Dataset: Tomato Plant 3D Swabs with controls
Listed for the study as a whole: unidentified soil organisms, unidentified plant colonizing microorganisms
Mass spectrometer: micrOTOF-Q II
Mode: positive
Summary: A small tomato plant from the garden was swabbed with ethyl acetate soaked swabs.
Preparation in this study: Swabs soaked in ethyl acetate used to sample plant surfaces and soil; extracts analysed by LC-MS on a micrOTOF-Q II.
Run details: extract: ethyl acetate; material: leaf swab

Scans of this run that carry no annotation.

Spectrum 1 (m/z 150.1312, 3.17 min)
134.0951 / 9; 135.1047 / 46; 136.1082 / 8; 150.1287 / 100.

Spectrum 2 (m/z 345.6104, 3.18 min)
123.1164 / 25; 171.1240 / 9; 193.1398 / 20; 202.1074 / 41; 228.1185 / 11; 258.1663 / 16; 261.0756 / 6; 267.2675 / 10; 279.1087 / 6; 284.1836 / 18; 285.1832 / 7; 297.1136 / 10; 300.1216 / 6; 301.1331 / 10; 302.2006 / 31; 303.2232 / 6; 311.2953 / 100; 312.2971 / 22; 313.3058 / 6; 317.1514 / 8; 322.1433 / 13; 324.2233 / 9; 326.2643 / 11; 328.3369 / 7; 335.1631 / 6; 341.1971 / 8; 343.2472 / 9.

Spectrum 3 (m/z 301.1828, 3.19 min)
159.0722 / 12; 160.0664 / 5; 172.0757 / 18; 173.0829 / 9; 224.8988 / 4; 247.1222 / 4; 279.0944 / 4; 298.1270 / 3; 298.2169 / 100; 299.2213 / 62; 301.1797 / 7.

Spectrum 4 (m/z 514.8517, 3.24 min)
123.1182 / 13; 193.1389 / 100; 202.1098 / 18; 206.1405 / 10; 228.1282 / 4; 241.1280 / 4; 277.0961 / 5; 284.1920 / 7; 293.1905 / 6; 302.1948 / 24; 312.2854 / 11; 324.2161 / 10; 337.1020 / 5; 343.1283 / 4; 345.2392 / 14; 346.2453 / 7; 368.3761 / 5; 369.3556 / 5; 385.1721 / 4; 385.2936 / 5; 424.3005 / 9; 445.1329 / 4; 455.2368 / 6; 464.8207 / 6; 473.1702 / 5; 512.3981 / 10; 513.1088 / 6; 513.2635 / 5.

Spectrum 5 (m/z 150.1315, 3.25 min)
134.0972 / 12; 135.1061 / 37; 136.1096 / 13; 150.1290 / 100.

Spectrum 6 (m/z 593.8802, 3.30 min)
123.1169 / 57; 321.1388 / 36; 376.2633 / 63; 430.3986 / 44; 465.2146 / 46; 507.2307 / 43; 513.5442 / 60; 556.6405 / 100; 562.6073 / 64; 565.9991 / 94; 566.9398 / 63; 575.2841 / 54; 577.3149 / 54; 578.6409 / 60; 589.3159 / 54; 592.2057 / 40; 592.3343 / 76.

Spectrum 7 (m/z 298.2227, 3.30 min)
159.0746 / 44; 172.0843 / 100; 184.0745 / 34; 185.0932 / 65.

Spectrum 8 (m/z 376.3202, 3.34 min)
123.1191 / 6; 124.1164 / 3; 128.1035 / 3; 145.0452 / 2; 156.1091 / 3; 202.1069 / 8; 234.1759 / 4; 290.1429 / 3; 302.2010 / 27; 303.1991 / 6; 304.2034 / 4; 305.2199 / 3; 311.2980 / 84; 312.3003 / 16; 313.3054 / 6; 315.1892 / 3; 318.9006 / 3; 324.2179 / 5; 326.1341 / 4; 326.7804 / 4; 328.3209 / 6; 335.1413 / 3; 336.1457 / 3; 341.0839 / 3; 341.2336 / 3; 368.3527 / 100; 369.3585 / 33; 370.3673 / 8.

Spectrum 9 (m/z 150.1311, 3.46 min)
134.0974 / 12; 135.1062 / 68; 136.1058 / 10; 137.0045 / 2; 150.1288 / 100.

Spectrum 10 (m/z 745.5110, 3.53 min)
123.1168 / 26; 184.1769 / 5; 302.1969 / 8; 362.2434 / 17; 388.2461 / 8; 409.3236 / 4; 499.2659 / 5; 743.4747 / 5; 745.5031 / 100.

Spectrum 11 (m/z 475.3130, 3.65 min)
205.1330 / 20; 293.1743 / 36; 319.2255 / 17; 347.6726 / 20; 360.3614 / 20; 454.2911 / 12; 472.2988 / 13; 473.3435 / 100.

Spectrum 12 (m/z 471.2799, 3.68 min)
225.0713 / 2; 311.2948 / 65; 312.3008 / 20; 313.3047 / 2; 328.3231 / 15; 329.3241 / 7; 368.3535 / 100; 369.3574 / 34; 370.3597 / 6; 412.3810 / 3; 443.3292 / 3; 468.4414 / 58; 469.4420 / 34.

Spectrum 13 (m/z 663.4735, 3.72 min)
341.2351 / 1; 376.2553 / 3; 378.1953 / 2; 433.2217 / 1; 439.1813 / 2; 514.5509 / 2; 661.4211 / 2; 663.4653 / 100.

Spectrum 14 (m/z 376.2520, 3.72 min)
184.1376 / 9; 200.1267 / 10; 204.1023 / 12; 231.9221 / 9; 264.1303 / 6; 280.1542 / 9; 312.9006 / 6; 314.1037 / 9; 316.2310 / 21; 317.2278 / 7; 330.9207 / 6; 376.2512 / 100.

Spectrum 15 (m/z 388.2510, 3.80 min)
167.1185 / 5; 176.1077 / 6; 194.1253 / 4; 212.1280 / 7; 276.1222 / 46; 277.1174 / 5; 328.2279 / 9; 385.2910 / 11; 386.3015 / 6; 388.2474 / 100.

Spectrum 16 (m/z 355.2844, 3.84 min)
293.8466 / 5; 355.2852 / 100.

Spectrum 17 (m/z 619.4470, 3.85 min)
337.1050 / 4; 343.1957 / 3; 619.4378 / 100.

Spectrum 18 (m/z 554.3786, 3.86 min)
211.1260 / 15; 212.1296 / 14; 288.2872 / 16; 308.1501 / 14; 311.1582 / 23; 357.1825 / 55; 369.2395 / 12; 385.2165 / 46; 399.2022 / 12; 409.2929 / 100; 410.2932 / 51; 411.3006 / 18; 433.1862 / 13; 437.7822 / 19; 476.2569 / 23; 551.3394 / 32.

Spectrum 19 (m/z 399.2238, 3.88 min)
267.1695 / 100.

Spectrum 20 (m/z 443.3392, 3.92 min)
267.7790 / 73; 380.6540 / 73; 441.3369 / 100.

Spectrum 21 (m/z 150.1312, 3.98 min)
120.0785 / 2; 122.0938 / 1; 134.0983 / 7; 135.1053 / 43; 136.1056 / 4; 148.1146 / 1; 150.1291 / 100.

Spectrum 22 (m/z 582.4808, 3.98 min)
123.1157 / 5; 311.2951 / 54; 312.2989 / 16; 368.3527 / 100; 369.3558 / 27; 370.3694 / 8; 394.3730 / 7; 395.3761 / 2; 397.2894 / 2; 450.4393 / 2; 466.7068 / 3; 479.8477 / 2; 498.3286 / 3; 582.4732 / 15.

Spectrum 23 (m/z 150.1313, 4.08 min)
134.0969 / 19; 135.1054 / 58; 136.1084 / 4; 148.1145 / 1; 150.1291 / 100.

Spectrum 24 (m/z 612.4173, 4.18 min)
200.9480 / 5; 423.1637 / 3; 544.2115 / 4; 610.0080 / 4; 612.4142 / 100.

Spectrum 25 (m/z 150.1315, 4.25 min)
120.0806 / 2; 134.0958 / 7; 135.1055 / 43; 136.1108 / 4; 150.1296 / 100.

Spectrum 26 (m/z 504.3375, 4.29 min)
190.1255 / 29; 234.1116 / 26; 236.1407 / 14; 254.1363 / 22; 303.1605 / 21; 305.1796 / 14; 332.1779 / 26; 388.2190 / 16; 390.2140 / 25; 392.1956 / 23; 423.3127 / 22; 442.2982 / 24; 444.3058 / 100; 445.3042 / 35; 447.2721 / 13; 460.3755 / 15; 480.7467 / 21; 501.3647 / 28; 502.3167 / 57.

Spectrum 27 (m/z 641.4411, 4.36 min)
315.1900 / 4; 575.3955 / 5; 585.3660 / 7; 606.8891 / 4; 638.4450 / 3; 638.6562 / 3; 638.8353 / 2; 641.4357 / 100.

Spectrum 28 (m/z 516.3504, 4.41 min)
175.1189 / 10; 202.1194 / 20; 204.1192 / 6; 221.1336 / 8; 230.1233 / 6; 248.1329 / 80; 249.1342 / 6; 250.1591 / 6; 266.1431 / 58; 267.1442 / 8; 322.1998 / 11; 341.2379 / 11; 342.1570 / 13; 343.1765 / 8; 344.1897 / 50; 345.1900 / 23; 400.2480 / 10; 404.2086 / 81; 405.2168 / 23; 406.2390 / 8; 456.3121 / 100; 457.3170 / 24; 458.3333 / 10; 513.3574 / 7; 514.3181 / 6; 514.4739 / 10.

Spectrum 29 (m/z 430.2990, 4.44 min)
318.1715 / 23; 319.1782 / 1; 373.2491 / 2; 374.2216 / 2; 427.3386 / 3; 428.7472 / 3; 430.2940 / 100.

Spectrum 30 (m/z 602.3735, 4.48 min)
251.1407 / 14; 264.2032 / 16; 274.1411 / 30; 292.1496 / 19; 305.0512 / 15; 333.1418 / 16; 361.2159 / 24; 389.2024 / 26; 409.2672 / 28; 419.1293 / 15; 430.2220 / 21; 471.2766 / 15; 475.1926 / 15; 490.2424 / 15; 491.2696 / 23; 497.2882 / 16; 513.2503 / 17; 519.2562 / 54; 521.1905 / 16; 531.2561 / 17; 532.2536 / 15; 542.3529 / 24; 543.3685 / 32; 567.2805 / 48; 578.2446 / 14; 583.4207 / 100; 584.4196 / 49; 599.3797 / 25.

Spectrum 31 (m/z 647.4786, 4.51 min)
150.1300 / 12; 151.1356 / 3; 388.2108 / 3; 389.2155 / 6; 390.2149 / 5; 391.2159 / 4; 441.2187 / 12; 442.2200 / 10; 443.2242 / 2; 497.2798 / 100; 498.2840 / 28; 499.2871 / 5; 519.2571 / 4; 520.2691 / 2; 645.4409 / 5.

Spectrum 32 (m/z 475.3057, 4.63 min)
251.0486 / 80; 252.0558 / 6; 307.1110 / 88; 308.1140 / 19; 325.1209 / 2; 363.1721 / 100; 364.1754 / 26; 365.1851 / 5; 403.2125 / 3; 419.2360 / 5; 420.2380 / 4; 423.2274 / 2; 473.3222 / 3.

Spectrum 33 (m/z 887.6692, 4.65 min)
421.1347 / 7; 477.2080 / 6; 519.2679 / 21; 520.2656 / 11; 527.3558 / 6; 533.2709 / 10; 534.2642 / 8; 551.2789 / 11; 552.2739 / 5; 645.4236 / 7; 663.4047 / 29; 664.4075 / 13; 775.5235 / 42; 776.5511 / 14; 777.5219 / 6; 831.6022 / 5; 885.5034 / 6; 887.6562 / 100.

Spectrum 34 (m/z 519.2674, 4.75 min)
147.1152 / 4; 307.1035 / 4; 363.1707 / 6; 381.2990 / 2; 479.2676 / 39; 480.2755 / 14; 517.3546 / 7; 519.2615 / 100.

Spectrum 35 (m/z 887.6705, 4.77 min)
233.1612 / 11; 391.2580 / 8; 392.2570 / 17; 421.1378 / 9; 439.1523 / 38; 455.2463 / 8; 478.2057 / 15; 479.2710 / 34; 480.2750 / 12; 533.2711 / 22; 534.2650 / 15; 551.2838 / 20; 553.2878 / 14; 645.4087 / 8; 663.4075 / 99; 664.4012 / 40; 665.4187 / 8; 674.7802 / 12; 678.5681 / 11; 719.4673 / 13; 775.5323 / 100; 776.5384 / 53; 777.5430 / 12; 885.5122 / 15.

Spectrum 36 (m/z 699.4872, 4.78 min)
519.2665 / 100; 656.8152 / 56; 659.3120 / 66; 696.3849 / 47; 697.4720 / 66; 697.9447 / 92.

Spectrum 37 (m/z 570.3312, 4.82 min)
266.1523 / 4; 277.1786 / 35; 278.1915 / 5; 279.1918 / 14; 322.8667 / 5; 327.1560 / 8; 329.1764 / 6; 330.1704 / 7; 348.1364 / 7; 402.1388 / 7; 461.2887 / 6; 462.2496 / 4; 567.3506 / 12; 568.0253 / 9; 568.3577 / 10; 570.3238 / 100.

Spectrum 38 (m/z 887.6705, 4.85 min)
365.1008 / 3; 421.1414 / 5; 431.1996 / 3; 439.1590 / 4; 477.2071 / 5; 478.2710 / 3; 533.2700 / 7; 551.2809 / 20; 552.2944 / 6; 578.7953 / 4; 589.3330 / 4; 607.3478 / 5; 645.4272 / 4; 663.4060 / 33; 664.4106 / 11; 665.4172 / 4; 699.7458 / 4; 719.4784 / 3; 743.2829 / 4; 775.5319 / 34; 776.5335 / 23; 777.5455 / 7; 887.6636 / 100.

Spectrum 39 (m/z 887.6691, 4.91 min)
245.1160 / 3; 333.1844 / 3; 421.1489 / 4; 441.2387 / 3; 464.3342 / 3; 486.3903 / 3; 533.2754 / 7; 534.2906 / 3; 551.2927 / 19; 553.2784 / 5; 605.3254 / 4; 607.3321 / 4; 645.3997 / 9; 646.3959 / 6; 649.1653 / 3; 663.4036 / 33; 664.4125 / 21; 665.4181 / 6; 722.3533 / 3; 775.5339 / 42; 776.5425 / 16; 777.5508 / 4; 778.5531 / 3; 832.6349 / 3; 883.5356 / 25; 884.5374 / 50; 885.5434 / 14; 887.6626 / 100.

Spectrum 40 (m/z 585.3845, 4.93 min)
150.1308 / 3; 219.1760 / 37; 220.1853 / 4; 295.2064 / 1; 309.2002 / 1; 323.1972 / 3; 365.2430 / 3; 401.2026 / 5; 415.1495 / 1; 416.2186 / 1; 417.1815 / 2; 512.3422 / 1; 519.2551 / 2; 553.3990 / 2; 569.5098 / 2; 582.3152 / 2; 583.3588 / 22; 585.3804 / 100.

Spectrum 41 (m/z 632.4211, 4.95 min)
150.1230 / 70; 219.1042 / 52; 288.1129 / 45; 294.1826 / 62; 305.1781 / 50; 322.8838 / 55; 379.2068 / 100; 414.2862 / 73; 463.3023 / 71; 465.3367 / 61; 569.3888 / 79; 570.3845 / 68; 572.3992 / 84; 573.4182 / 59; 590.5793 / 77; 629.4136 / 55; 630.4142 / 88.

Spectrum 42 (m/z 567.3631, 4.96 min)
150.1262 / 12; 157.1057 / 36; 181.0491 / 6; 219.1817 / 11; 226.9501 / 11; 231.1674 / 5; 251.1436 / 20; 277.1834 / 10; 292.1883 / 6; 306.2125 / 7; 307.0232 / 5; 307.2017 / 21; 308.2058 / 10; 327.1637 / 25; 328.1729 / 6; 363.2702 / 100; 364.2780 / 8; 451.2414 / 5; 501.4604 / 5; 503.3198 / 7; 504.3482 / 8; 505.3400 / 6; 513.3670 / 10; 563.3353 / 6; 564.3670 / 11; 564.6333 / 7; 565.3945 / 8; 567.3593 / 18.

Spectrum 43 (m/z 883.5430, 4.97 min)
261.0783 / 7; 463.1884 / 11; 463.2982 / 14; 477.2038 / 16; 491.3257 / 9; 519.2534 / 14; 529.3909 / 9; 533.2693 / 18; 534.2546 / 8; 551.2854 / 19; 606.4086 / 9; 637.5405 / 11; 645.3801 / 20; 663.4130 / 54; 664.4115 / 12; 775.5306 / 100; 776.5239 / 14; 830.4109 / 9; 879.5151 / 8; 880.6245 / 14; 881.5492 / 14.

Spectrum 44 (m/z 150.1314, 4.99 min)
120.0805 / 3; 122.0954 / 1; 134.0976 / 7; 135.1057 / 42; 136.1073 / 3; 150.1294 / 100.

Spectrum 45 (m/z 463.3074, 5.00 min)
351.1848 / 20; 407.2432 / 6; 423.3139 / 14; 425.2937 / 5; 441.3013 / 5; 460.3261 / 9; 461.2292 / 8; 461.3626 / 6; 463.3053 / 100.

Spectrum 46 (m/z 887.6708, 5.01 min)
264.1101 / 2; 421.1401 / 4; 424.3276 / 1; 439.1606 / 4; 441.1487 / 1; 463.3325 / 1; 495.2251 / 1; 533.2712 / 4; 534.2739 / 1; 537.3076 / 5; 551.2864 / 6; 552.2816 / 6; 589.3474 / 2; 607.3378 / 2; 608.3521 / 2; 613.3676 / 1; 645.3984 / 4; 663.4091 / 19; 664.4066 / 9; 666.4004 / 2; 715.4579 / 1; 719.4746 / 1; 775.5316 / 35; 776.5340 / 16; 777.5435 / 4; 831.5827 / 2; 878.6025 / 2; 887.6619 / 100.

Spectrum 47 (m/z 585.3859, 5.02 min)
401.1979 / 3; 415.1786 / 3; 583.3644 / 100.

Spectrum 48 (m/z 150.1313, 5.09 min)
120.0810 / 3; 134.0992 / 10; 135.1057 / 48; 136.1071 / 4; 150.1295 / 100.

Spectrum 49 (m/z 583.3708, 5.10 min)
150.1271 / 1; 277.1788 / 2; 329.1721 / 2; 343.1593 / 1; 345.1655 / 1; 401.1961 / 4; 402.1919 / 1; 415.1786 / 4; 417.1857 / 2; 441.7125 / 1; 521.3616 / 1; 569.8596 / 1; 579.3484 / 1; 581.3657 / 2; 583.3642 / 100.

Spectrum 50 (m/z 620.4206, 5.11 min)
150.1266 / 1; 335.1953 / 1; 441.2391 / 1; 499.3488 / 1; 559.3737 / 1; 560.3855 / 1; 561.4139 / 1; 563.4201 / 1; 577.4386 / 1; 579.3319 / 1; 587.4133 / 1; 616.6195 / 1; 617.4344 / 2; 618.4166 / 2; 620.4123 / 100.

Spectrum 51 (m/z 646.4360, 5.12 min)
177.0963 / 3; 216.1401 / 7; 234.1464 / 4; 244.1365 / 6; 262.1463 / 12; 280.1573 / 16; 298.1684 / 4; 302.1356 / 4; 362.1621 / 3; 391.2046 / 3; 414.2649 / 15; 472.2682 / 7; 473.2830 / 3; 474.2846 / 36; 475.2846 / 3; 478.3099 / 5; 497.2771 / 4; 526.3854 / 8; 527.3958 / 4; 534.3089 / 12; 584.3917 / 8; 586.4080 / 38; 587.4134 / 13; 589.3643 / 3; 590.3886 / 3; 642.9297 / 3; 644.4150 / 13; 646.4301 / 100.
